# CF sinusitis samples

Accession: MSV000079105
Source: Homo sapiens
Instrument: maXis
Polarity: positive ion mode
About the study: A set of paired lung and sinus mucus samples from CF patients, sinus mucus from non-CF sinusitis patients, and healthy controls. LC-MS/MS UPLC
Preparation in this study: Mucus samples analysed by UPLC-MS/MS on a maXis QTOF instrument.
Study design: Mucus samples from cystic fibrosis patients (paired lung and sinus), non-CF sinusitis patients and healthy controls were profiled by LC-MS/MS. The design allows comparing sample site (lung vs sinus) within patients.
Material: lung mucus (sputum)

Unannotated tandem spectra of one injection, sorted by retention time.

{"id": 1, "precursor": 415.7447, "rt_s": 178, "peakList": [
  {"mz": 110.0777, "intensity": 64},
  {"mz": 144.0728, "intensity": 59},
  {"mz": 184.1097, "intensity": 63},
  {"mz": 187.1139, "intensity": 61},
  {"mz": 201.9562, "intensity": 59},
  {"mz": 233.8997, "intensity": 64},
  {"mz": 243.1668, "intensity": 62},
  {"mz": 283.8753, "intensity": 58},
  {"mz": 316.9781, "intensity": 71},
  {"mz": 330.1142, "intensity": 71},
  {"mz": 336.1377, "intensity": 67},
  {"mz": 337.1456, "intensity": 66},
  {"mz": 368.8789, "intensity": 66},
  {"mz": 372.8753, "intensity": 100},
  {"mz": 387.2440, "intensity": 69},
  {"mz": 388.2786, "intensity": 75},
  {"mz": 406.7441, "intensity": 65},
  {"mz": 407.2580, "intensity": 58}
]}

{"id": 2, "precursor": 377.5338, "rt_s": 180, "peakList": [
  {"mz": 132.1027, "intensity": 72},
  {"mz": 166.1329, "intensity": 73},
  {"mz": 197.1348, "intensity": 54},
  {"mz": 243.1883, "intensity": 55},
  {"mz": 252.1288, "intensity": 69},
  {"mz": 260.1047, "intensity": 56},
  {"mz": 269.1107, "intensity": 68},
  {"mz": 276.8930, "intensity": 57},
  {"mz": 277.0927, "intensity": 53},
  {"mz": 290.9029, "intensity": 100},
  {"mz": 297.8927, "intensity": 54},
  {"mz": 301.0750, "intensity": 56},
  {"mz": 305.1428, "intensity": 68},
  {"mz": 312.9159, "intensity": 74},
  {"mz": 329.8855, "intensity": 68},
  {"mz": 330.9289, "intensity": 77},
  {"mz": 341.1478, "intensity": 53},
  {"mz": 358.8882, "intensity": 62}
]}

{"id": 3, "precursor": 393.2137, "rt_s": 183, "peakList": [
  {"mz": 102.0560, "intensity": 14},
  {"mz": 110.0700, "intensity": 16},
  {"mz": 117.0761, "intensity": 11},
  {"mz": 120.0796, "intensity": 13},
  {"mz": 129.0656, "intensity": 14},
  {"mz": 149.0257, "intensity": 22},
  {"mz": 201.1199, "intensity": 10},
  {"mz": 203.9181, "intensity": 10},
  {"mz": 214.9072, "intensity": 10},
  {"mz": 215.9500, "intensity": 10},
  {"mz": 245.8740, "intensity": 10},
  {"mz": 288.8935, "intensity": 10},
  {"mz": 296.8734, "intensity": 10},
  {"mz": 298.1263, "intensity": 12},
  {"mz": 312.9146, "intensity": 14},
  {"mz": 329.0314, "intensity": 11},
  {"mz": 349.0409, "intensity": 10},
  {"mz": 393.2145, "intensity": 100}
]}

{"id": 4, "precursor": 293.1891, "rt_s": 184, "peakList": [
  {"mz": 120.0819, "intensity": 51},
  {"mz": 121.0851, "intensity": 52},
  {"mz": 127.0499, "intensity": 48},
  {"mz": 128.1110, "intensity": 64},
  {"mz": 137.0770, "intensity": 49},
  {"mz": 139.0554, "intensity": 48},
  {"mz": 158.9427, "intensity": 47},
  {"mz": 174.8980, "intensity": 74},
  {"mz": 209.9212, "intensity": 52},
  {"mz": 215.9383, "intensity": 54},
  {"mz": 216.0524, "intensity": 47},
  {"mz": 216.8930, "intensity": 47},
  {"mz": 221.9277, "intensity": 93},
  {"mz": 231.9437, "intensity": 48},
  {"mz": 235.9526, "intensity": 53},
  {"mz": 270.9191, "intensity": 100},
  {"mz": 271.9421, "intensity": 54},
  {"mz": 290.9029, "intensity": 54}
]}

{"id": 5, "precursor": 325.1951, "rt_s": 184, "peakList": [
  {"mz": 107.0503, "intensity": 39},
  {"mz": 120.0841, "intensity": 36},
  {"mz": 127.0769, "intensity": 35},
  {"mz": 129.1036, "intensity": 50},
  {"mz": 140.0875, "intensity": 32},
  {"mz": 156.0785, "intensity": 100},
  {"mz": 166.0879, "intensity": 57},
  {"mz": 187.0703, "intensity": 52},
  {"mz": 221.0954, "intensity": 31},
  {"mz": 225.1728, "intensity": 45},
  {"mz": 228.1314, "intensity": 30},
  {"mz": 243.0824, "intensity": 37},
  {"mz": 262.9261, "intensity": 46},
  {"mz": 268.0995, "intensity": 34},
  {"mz": 275.9608, "intensity": 33},
  {"mz": 284.7108, "intensity": 30},
  {"mz": 289.1134, "intensity": 33},
  {"mz": 298.2157, "intensity": 30}
]}

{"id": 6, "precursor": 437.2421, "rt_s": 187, "peakList": [
  {"mz": 110.0694, "intensity": 12},
  {"mz": 120.0801, "intensity": 15},
  {"mz": 127.0387, "intensity": 10},
  {"mz": 129.1036, "intensity": 10},
  {"mz": 136.0761, "intensity": 12},
  {"mz": 185.0901, "intensity": 13},
  {"mz": 199.0648, "intensity": 12},
  {"mz": 208.1114, "intensity": 13},
  {"mz": 221.1309, "intensity": 10},
  {"mz": 235.1188, "intensity": 11},
  {"mz": 303.8336, "intensity": 12},
  {"mz": 331.2118, "intensity": 12},
  {"mz": 331.8967, "intensity": 10},
  {"mz": 341.9680, "intensity": 12},
  {"mz": 358.1948, "intensity": 13},
  {"mz": 419.8852, "intensity": 11},
  {"mz": 421.3096, "intensity": 10},
  {"mz": 437.2392, "intensity": 100}
]}

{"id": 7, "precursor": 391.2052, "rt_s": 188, "peakList": [
  {"mz": 120.0778, "intensity": 74},
  {"mz": 127.0873, "intensity": 100},
  {"mz": 128.1087, "intensity": 94},
  {"mz": 129.1028, "intensity": 90},
  {"mz": 130.1024, "intensity": 77},
  {"mz": 136.0785, "intensity": 76},
  {"mz": 143.1172, "intensity": 51},
  {"mz": 149.0247, "intensity": 84},
  {"mz": 150.0531, "intensity": 51},
  {"mz": 155.0824, "intensity": 64},
  {"mz": 247.1646, "intensity": 93},
  {"mz": 276.8908, "intensity": 62},
  {"mz": 292.1057, "intensity": 51},
  {"mz": 298.1538, "intensity": 49},
  {"mz": 320.1039, "intensity": 60},
  {"mz": 321.8845, "intensity": 54},
  {"mz": 329.9001, "intensity": 90},
  {"mz": 363.1915, "intensity": 53}
]}

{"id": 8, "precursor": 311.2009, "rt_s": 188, "peakList": [
  {"mz": 117.9974, "intensity": 14},
  {"mz": 129.1039, "intensity": 100},
  {"mz": 130.1049, "intensity": 13},
  {"mz": 136.0779, "intensity": 24},
  {"mz": 183.1523, "intensity": 19},
  {"mz": 209.1015, "intensity": 12},
  {"mz": 233.9302, "intensity": 10},
  {"mz": 235.1236, "intensity": 21},
  {"mz": 260.7599, "intensity": 10},
  {"mz": 260.9142, "intensity": 13},
  {"mz": 269.9227, "intensity": 11},
  {"mz": 270.1898, "intensity": 10},
  {"mz": 271.9308, "intensity": 14},
  {"mz": 276.7250, "intensity": 11},
  {"mz": 276.9002, "intensity": 11},
  {"mz": 279.9257, "intensity": 10},
  {"mz": 292.1623, "intensity": 16},
  {"mz": 294.9139, "intensity": 11}
]}

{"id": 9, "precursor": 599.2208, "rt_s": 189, "peakList": [
  {"mz": 101.0680, "intensity": 24},
  {"mz": 310.1905, "intensity": 23},
  {"mz": 356.2125, "intensity": 26},
  {"mz": 436.1729, "intensity": 29},
  {"mz": 468.5102, "intensity": 29},
  {"mz": 490.9885, "intensity": 28},
  {"mz": 500.8227, "intensity": 25},
  {"mz": 503.7933, "intensity": 24},
  {"mz": 534.8062, "intensity": 24},
  {"mz": 537.2759, "intensity": 33},
  {"mz": 541.3245, "intensity": 24},
  {"mz": 542.1027, "intensity": 29},
  {"mz": 542.8165, "intensity": 24},
  {"mz": 561.5032, "intensity": 29},
  {"mz": 586.2213, "intensity": 34},
  {"mz": 590.2130, "intensity": 28},
  {"mz": 591.2095, "intensity": 41},
  {"mz": 599.2159, "intensity": 100}
]}

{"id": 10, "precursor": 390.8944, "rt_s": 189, "peakList": [
  {"mz": 102.0557, "intensity": 52},
  {"mz": 120.0831, "intensity": 57},
  {"mz": 129.1031, "intensity": 81},
  {"mz": 132.1017, "intensity": 100},
  {"mz": 134.9474, "intensity": 54},
  {"mz": 136.0746, "intensity": 93},
  {"mz": 201.1199, "intensity": 71},
  {"mz": 215.1348, "intensity": 45},
  {"mz": 229.1579, "intensity": 69},
  {"mz": 247.1440, "intensity": 69},
  {"mz": 274.1583, "intensity": 79},
  {"mz": 281.1190, "intensity": 58},
  {"mz": 288.1025, "intensity": 45},
  {"mz": 288.9239, "intensity": 55},
  {"mz": 317.1827, "intensity": 71},
  {"mz": 322.3010, "intensity": 47},
  {"mz": 354.8825, "intensity": 61},
  {"mz": 385.2570, "intensity": 56}
]}

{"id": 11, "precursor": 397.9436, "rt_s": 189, "peakList": [
  {"mz": 110.0749, "intensity": 54},
  {"mz": 120.0826, "intensity": 100},
  {"mz": 136.0762, "intensity": 55},
  {"mz": 191.1179, "intensity": 50},
  {"mz": 205.9294, "intensity": 34},
  {"mz": 215.1419, "intensity": 65},
  {"mz": 220.0963, "intensity": 35},
  {"mz": 242.1002, "intensity": 35},
  {"mz": 243.9275, "intensity": 35},
  {"mz": 304.9238, "intensity": 43},
  {"mz": 318.8837, "intensity": 41},
  {"mz": 323.3988, "intensity": 38},
  {"mz": 324.1114, "intensity": 35},
  {"mz": 334.1205, "intensity": 76},
  {"mz": 338.3928, "intensity": 35},
  {"mz": 362.1454, "intensity": 34},
  {"mz": 369.8898, "intensity": 37},
  {"mz": 377.8786, "intensity": 34}
]}

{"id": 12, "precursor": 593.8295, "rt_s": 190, "peakList": [
  {"mz": 129.1040, "intensity": 37},
  {"mz": 134.0600, "intensity": 35},
  {"mz": 229.1216, "intensity": 100},
  {"mz": 231.1252, "intensity": 41},
  {"mz": 247.1307, "intensity": 65},
  {"mz": 249.1334, "intensity": 38},
  {"mz": 358.1636, "intensity": 41},
  {"mz": 397.7458, "intensity": 71},
  {"mz": 406.7330, "intensity": 36},
  {"mz": 446.3231, "intensity": 53},
  {"mz": 470.7675, "intensity": 45},
  {"mz": 477.7654, "intensity": 37},
  {"mz": 477.8306, "intensity": 40},
  {"mz": 521.2879, "intensity": 38},
  {"mz": 535.2917, "intensity": 54},
  {"mz": 576.7998, "intensity": 37},
  {"mz": 583.2808, "intensity": 43},
  {"mz": 593.8239, "intensity": 44}
]}

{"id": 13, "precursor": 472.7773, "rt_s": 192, "peakList": [
  {"mz": 116.0319, "intensity": 45},
  {"mz": 144.9964, "intensity": 46},
  {"mz": 198.1225, "intensity": 45},
  {"mz": 227.0655, "intensity": 52},
  {"mz": 231.0992, "intensity": 100},
  {"mz": 306.1107, "intensity": 51},
  {"mz": 319.0188, "intensity": 47},
  {"mz": 333.1778, "intensity": 49},
  {"mz": 355.7694, "intensity": 50},
  {"mz": 366.8836, "intensity": 46},
  {"mz": 369.1744, "intensity": 52},
  {"mz": 369.7673, "intensity": 51},
  {"mz": 381.1430, "intensity": 53},
  {"mz": 394.7089, "intensity": 47},
  {"mz": 402.0576, "intensity": 47},
  {"mz": 413.2732, "intensity": 52},
  {"mz": 432.2292, "intensity": 50},
  {"mz": 434.5120, "intensity": 49}
]}

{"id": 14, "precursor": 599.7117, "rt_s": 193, "peakList": [
  {"mz": 133.0595, "intensity": 54},
  {"mz": 135.0088, "intensity": 56},
  {"mz": 185.1589, "intensity": 50},
  {"mz": 203.1041, "intensity": 100},
  {"mz": 267.1456, "intensity": 51},
  {"mz": 338.1805, "intensity": 54},
  {"mz": 370.2152, "intensity": 52},
  {"mz": 440.1555, "intensity": 55},
  {"mz": 493.0191, "intensity": 66},
  {"mz": 498.3006, "intensity": 51},
  {"mz": 526.7960, "intensity": 58},
  {"mz": 535.2122, "intensity": 51},
  {"mz": 536.1924, "intensity": 57},
  {"mz": 536.7225, "intensity": 53},
  {"mz": 560.2824, "intensity": 51},
  {"mz": 596.2965, "intensity": 52},
  {"mz": 597.7407, "intensity": 55},
  {"mz": 599.7133, "intensity": 97}
]}

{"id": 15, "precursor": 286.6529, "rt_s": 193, "peakList": [
  {"mz": 112.0914, "intensity": 37},
  {"mz": 155.0874, "intensity": 41},
  {"mz": 179.0652, "intensity": 40},
  {"mz": 196.1469, "intensity": 44},
  {"mz": 196.9477, "intensity": 36},
  {"mz": 208.0913, "intensity": 38},
  {"mz": 213.9222, "intensity": 46},
  {"mz": 213.9426, "intensity": 51},
  {"mz": 217.0841, "intensity": 100},
  {"mz": 220.7819, "intensity": 38},
  {"mz": 225.9273, "intensity": 39},
  {"mz": 226.9666, "intensity": 41},
  {"mz": 227.9691, "intensity": 41},
  {"mz": 230.9052, "intensity": 41},
  {"mz": 239.9405, "intensity": 44},
  {"mz": 243.8032, "intensity": 40},
  {"mz": 245.9021, "intensity": 38},
  {"mz": 262.9240, "intensity": 63}
]}

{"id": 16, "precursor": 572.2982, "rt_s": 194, "peakList": [
  {"mz": 132.1048, "intensity": 6},
  {"mz": 183.1496, "intensity": 6},
  {"mz": 227.0702, "intensity": 20},
  {"mz": 229.1565, "intensity": 100},
  {"mz": 230.1605, "intensity": 8},
  {"mz": 243.1315, "intensity": 10},
  {"mz": 245.0797, "intensity": 47},
  {"mz": 246.0832, "intensity": 10},
  {"mz": 267.1228, "intensity": 6},
  {"mz": 299.1478, "intensity": 7},
  {"mz": 329.2263, "intensity": 7},
  {"mz": 345.8766, "intensity": 6},
  {"mz": 367.1658, "intensity": 7},
  {"mz": 411.2218, "intensity": 6},
  {"mz": 458.8168, "intensity": 6},
  {"mz": 517.5686, "intensity": 7},
  {"mz": 527.8059, "intensity": 6},
  {"mz": 543.1133, "intensity": 7}
]}

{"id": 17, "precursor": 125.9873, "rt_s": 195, "peakList": [
  {"mz": 67.7403, "intensity": 5},
  {"mz": 106.0047, "intensity": 41},
  {"mz": 115.9483, "intensity": 57},
  {"mz": 116.9329, "intensity": 100},
  {"mz": 117.7230, "intensity": 14}
]}

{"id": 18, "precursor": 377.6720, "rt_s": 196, "peakList": [
  {"mz": 129.1040, "intensity": 56},
  {"mz": 235.0791, "intensity": 43},
  {"mz": 266.1187, "intensity": 43},
  {"mz": 276.1172, "intensity": 74},
  {"mz": 298.1435, "intensity": 92},
  {"mz": 299.9090, "intensity": 64},
  {"mz": 304.1457, "intensity": 77},
  {"mz": 310.1436, "intensity": 71},
  {"mz": 311.1341, "intensity": 46},
  {"mz": 312.9087, "intensity": 97},
  {"mz": 319.1476, "intensity": 73},
  {"mz": 320.8887, "intensity": 48},
  {"mz": 330.9173, "intensity": 100},
  {"mz": 333.1450, "intensity": 66},
  {"mz": 338.9138, "intensity": 88},
  {"mz": 359.6618, "intensity": 51},
  {"mz": 368.6653, "intensity": 79},
  {"mz": 369.1747, "intensity": 52}
]}

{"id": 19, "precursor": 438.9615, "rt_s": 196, "peakList": [
  {"mz": 120.0819, "intensity": 88},
  {"mz": 155.0833, "intensity": 100},
  {"mz": 279.1415, "intensity": 70},
  {"mz": 302.6864, "intensity": 57},
  {"mz": 305.3236, "intensity": 59},
  {"mz": 330.1731, "intensity": 61},
  {"mz": 335.6563, "intensity": 56},
  {"mz": 338.1073, "intensity": 57},
  {"mz": 338.6963, "intensity": 95},
  {"mz": 349.1413, "intensity": 62},
  {"mz": 354.8766, "intensity": 58},
  {"mz": 361.1803, "intensity": 62},
  {"mz": 367.8678, "intensity": 58},
  {"mz": 381.7027, "intensity": 68},
  {"mz": 383.6610, "intensity": 59},
  {"mz": 386.7262, "intensity": 88},
  {"mz": 394.1872, "intensity": 58},
  {"mz": 396.1455, "intensity": 70}
]}

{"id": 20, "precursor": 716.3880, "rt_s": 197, "peakList": [
  {"mz": 131.0538, "intensity": 33},
  {"mz": 167.0834, "intensity": 51},
  {"mz": 280.1658, "intensity": 40},
  {"mz": 281.1736, "intensity": 36},
  {"mz": 298.1823, "intensity": 43},
  {"mz": 365.1414, "intensity": 46},
  {"mz": 383.1631, "intensity": 31},
  {"mz": 383.2640, "intensity": 52},
  {"mz": 411.2735, "intensity": 30},
  {"mz": 496.2466, "intensity": 48},
  {"mz": 500.3061, "intensity": 52},
  {"mz": 514.2589, "intensity": 100},
  {"mz": 515.2528, "intensity": 34},
  {"mz": 602.3965, "intensity": 32},
  {"mz": 610.3180, "intensity": 36},
  {"mz": 627.3427, "intensity": 48},
  {"mz": 628.3463, "intensity": 37},
  {"mz": 702.2393, "intensity": 38}
]}

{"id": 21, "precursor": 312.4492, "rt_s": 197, "peakList": [
  {"mz": 110.0708, "intensity": 55},
  {"mz": 124.0374, "intensity": 33},
  {"mz": 129.1017, "intensity": 100},
  {"mz": 156.0773, "intensity": 75},
  {"mz": 157.1094, "intensity": 41},
  {"mz": 187.0694, "intensity": 53},
  {"mz": 200.1417, "intensity": 50},
  {"mz": 225.1737, "intensity": 61},
  {"mz": 242.2007, "intensity": 60},
  {"mz": 254.8801, "intensity": 54},
  {"mz": 269.9244, "intensity": 64},
  {"mz": 270.1979, "intensity": 63},
  {"mz": 276.9067, "intensity": 33},
  {"mz": 281.9271, "intensity": 33},
  {"mz": 284.1200, "intensity": 47},
  {"mz": 291.9113, "intensity": 34},
  {"mz": 294.9241, "intensity": 78},
  {"mz": 296.9232, "intensity": 59}
]}

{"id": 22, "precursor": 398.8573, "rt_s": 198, "peakList": [
  {"mz": 166.0919, "intensity": 59},
  {"mz": 183.0876, "intensity": 57},
  {"mz": 202.1259, "intensity": 60},
  {"mz": 214.1027, "intensity": 69},
  {"mz": 250.1113, "intensity": 67},
  {"mz": 264.0902, "intensity": 66},
  {"mz": 284.8721, "intensity": 68},
  {"mz": 286.1802, "intensity": 58},
  {"mz": 289.8787, "intensity": 61},
  {"mz": 291.8031, "intensity": 65},
  {"mz": 311.9210, "intensity": 63},
  {"mz": 324.6634, "intensity": 61},
  {"mz": 325.3846, "intensity": 62},
  {"mz": 328.1728, "intensity": 67},
  {"mz": 359.7974, "intensity": 63},
  {"mz": 367.6502, "intensity": 100},
  {"mz": 370.8512, "intensity": 61},
  {"mz": 385.1750, "intensity": 77}
]}

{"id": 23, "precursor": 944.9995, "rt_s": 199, "peakList": [
  {"mz": 132.0994, "intensity": 41},
  {"mz": 135.0041, "intensity": 39},
  {"mz": 216.0992, "intensity": 43},
  {"mz": 243.1448, "intensity": 49},
  {"mz": 275.0986, "intensity": 29},
  {"mz": 368.1541, "intensity": 33},
  {"mz": 450.1405, "intensity": 51},
  {"mz": 537.6450, "intensity": 35},
  {"mz": 663.8726, "intensity": 39},
  {"mz": 671.3958, "intensity": 47},
  {"mz": 684.7714, "intensity": 35},
  {"mz": 698.3914, "intensity": 38},
  {"mz": 736.1655, "intensity": 46},
  {"mz": 802.6423, "intensity": 46},
  {"mz": 850.4184, "intensity": 30},
  {"mz": 851.1150, "intensity": 38},
  {"mz": 904.5667, "intensity": 33},
  {"mz": 944.9916, "intensity": 100}
]}

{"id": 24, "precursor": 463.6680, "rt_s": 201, "peakList": [
  {"mz": 157.1306, "intensity": 56},
  {"mz": 191.0518, "intensity": 45},
  {"mz": 215.1484, "intensity": 47},
  {"mz": 321.0978, "intensity": 67},
  {"mz": 335.8678, "intensity": 47},
  {"mz": 346.6542, "intensity": 44},
  {"mz": 362.2326, "intensity": 49},
  {"mz": 370.8896, "intensity": 61},
  {"mz": 372.1247, "intensity": 53},
  {"mz": 377.6504, "intensity": 100},
  {"mz": 384.1133, "intensity": 85},
  {"mz": 407.1266, "intensity": 93},
  {"mz": 410.8564, "intensity": 50},
  {"mz": 411.4900, "intensity": 45},
  {"mz": 424.1494, "intensity": 65},
  {"mz": 435.1533, "intensity": 47},
  {"mz": 455.1452, "intensity": 58},
  {"mz": 463.6664, "intensity": 92}
]}

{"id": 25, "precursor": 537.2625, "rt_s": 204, "peakList": [
  {"mz": 120.0813, "intensity": 100},
  {"mz": 132.1037, "intensity": 49},
  {"mz": 136.0784, "intensity": 55},
  {"mz": 145.0874, "intensity": 34},
  {"mz": 213.0855, "intensity": 37},
  {"mz": 229.1575, "intensity": 40},
  {"mz": 231.0979, "intensity": 46},
  {"mz": 241.0864, "intensity": 68},
  {"mz": 279.1732, "intensity": 47},
  {"mz": 355.2867, "intensity": 41},
  {"mz": 365.6991, "intensity": 37},
  {"mz": 392.8173, "intensity": 36},
  {"mz": 417.2793, "intensity": 34},
  {"mz": 418.0561, "intensity": 33},
  {"mz": 420.0687, "intensity": 40},
  {"mz": 430.1711, "intensity": 37},
  {"mz": 434.8979, "intensity": 33},
  {"mz": 460.9934, "intensity": 36}
]}

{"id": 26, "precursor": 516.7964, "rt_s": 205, "peakList": [
  {"mz": 133.0825, "intensity": 45},
  {"mz": 173.0900, "intensity": 100},
  {"mz": 175.1086, "intensity": 51},
  {"mz": 193.1067, "intensity": 43},
  {"mz": 272.1216, "intensity": 45},
  {"mz": 343.4012, "intensity": 48},
  {"mz": 369.1553, "intensity": 43},
  {"mz": 381.6988, "intensity": 43},
  {"mz": 393.2473, "intensity": 45},
  {"mz": 432.9991, "intensity": 43},
  {"mz": 453.4315, "intensity": 52},
  {"mz": 453.8554, "intensity": 43},
  {"mz": 458.2500, "intensity": 50},
  {"mz": 467.8341, "intensity": 47},
  {"mz": 474.8076, "intensity": 48},
  {"mz": 483.9011, "intensity": 50},
  {"mz": 494.8192, "intensity": 45},
  {"mz": 497.7054, "intensity": 44}
]}

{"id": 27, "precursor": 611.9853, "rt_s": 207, "peakList": [
  {"mz": 166.0878, "intensity": 86},
  {"mz": 187.0730, "intensity": 55},
  {"mz": 201.1279, "intensity": 51},
  {"mz": 213.0934, "intensity": 78},
  {"mz": 224.1033, "intensity": 57},
  {"mz": 229.1565, "intensity": 100},
  {"mz": 231.1684, "intensity": 54},
  {"mz": 304.9655, "intensity": 58},
  {"mz": 315.1842, "intensity": 52},
  {"mz": 317.7084, "intensity": 55},
  {"mz": 322.1336, "intensity": 54},
  {"mz": 418.2189, "intensity": 51},
  {"mz": 432.1712, "intensity": 53},
  {"mz": 483.2872, "intensity": 82},
  {"mz": 508.1715, "intensity": 53},
  {"mz": 532.7600, "intensity": 54},
  {"mz": 540.7598, "intensity": 60},
  {"mz": 554.2890, "intensity": 62}
]}

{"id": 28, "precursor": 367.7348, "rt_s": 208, "peakList": [
  {"mz": 157.1346, "intensity": 94},
  {"mz": 166.0620, "intensity": 43},
  {"mz": 208.0310, "intensity": 55},
  {"mz": 233.0526, "intensity": 57},
  {"mz": 235.1214, "intensity": 100},
  {"mz": 236.1269, "intensity": 54},
  {"mz": 240.9558, "intensity": 43},
  {"mz": 251.1541, "intensity": 44},
  {"mz": 276.0765, "intensity": 45},
  {"mz": 284.0185, "intensity": 43},
  {"mz": 285.0972, "intensity": 47},
  {"mz": 292.7592, "intensity": 44},
  {"mz": 294.9084, "intensity": 42},
  {"mz": 306.1575, "intensity": 63},
  {"mz": 309.8716, "intensity": 41},
  {"mz": 311.0815, "intensity": 41},
  {"mz": 320.9590, "intensity": 41},
  {"mz": 322.1331, "intensity": 45}
]}

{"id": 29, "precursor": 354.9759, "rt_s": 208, "peakList": [
  {"mz": 120.0834, "intensity": 80},
  {"mz": 147.0670, "intensity": 62},
  {"mz": 161.0094, "intensity": 59},
  {"mz": 184.0544, "intensity": 100},
  {"mz": 188.0734, "intensity": 67},
  {"mz": 189.1256, "intensity": 61},
  {"mz": 208.9678, "intensity": 57},
  {"mz": 212.9199, "intensity": 94},
  {"mz": 224.1122, "intensity": 60},
  {"mz": 242.2023, "intensity": 85},
  {"mz": 252.9077, "intensity": 60},
  {"mz": 265.0612, "intensity": 58},
  {"mz": 284.1278, "intensity": 63},
  {"mz": 290.9266, "intensity": 65},
  {"mz": 294.9098, "intensity": 62},
  {"mz": 296.0887, "intensity": 59},
  {"mz": 318.8766, "intensity": 68},
  {"mz": 347.1076, "intensity": 59}
]}

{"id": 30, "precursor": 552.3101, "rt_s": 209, "peakList": [
  {"mz": 115.9575, "intensity": 43},
  {"mz": 119.0483, "intensity": 33},
  {"mz": 143.1206, "intensity": 96},
  {"mz": 215.1418, "intensity": 38},
  {"mz": 228.1344, "intensity": 34},
  {"mz": 229.1191, "intensity": 100},
  {"mz": 269.1564, "intensity": 39},
  {"mz": 321.1344, "intensity": 64},
  {"mz": 331.1628, "intensity": 34},
  {"mz": 341.1860, "intensity": 42},
  {"mz": 369.1808, "intensity": 56},
  {"mz": 370.1744, "intensity": 41},
  {"mz": 386.2063, "intensity": 50},
  {"mz": 401.7133, "intensity": 71},
  {"mz": 428.1756, "intensity": 37},
  {"mz": 447.8085, "intensity": 34},
  {"mz": 467.2581, "intensity": 72},
  {"mz": 467.7573, "intensity": 33}
]}
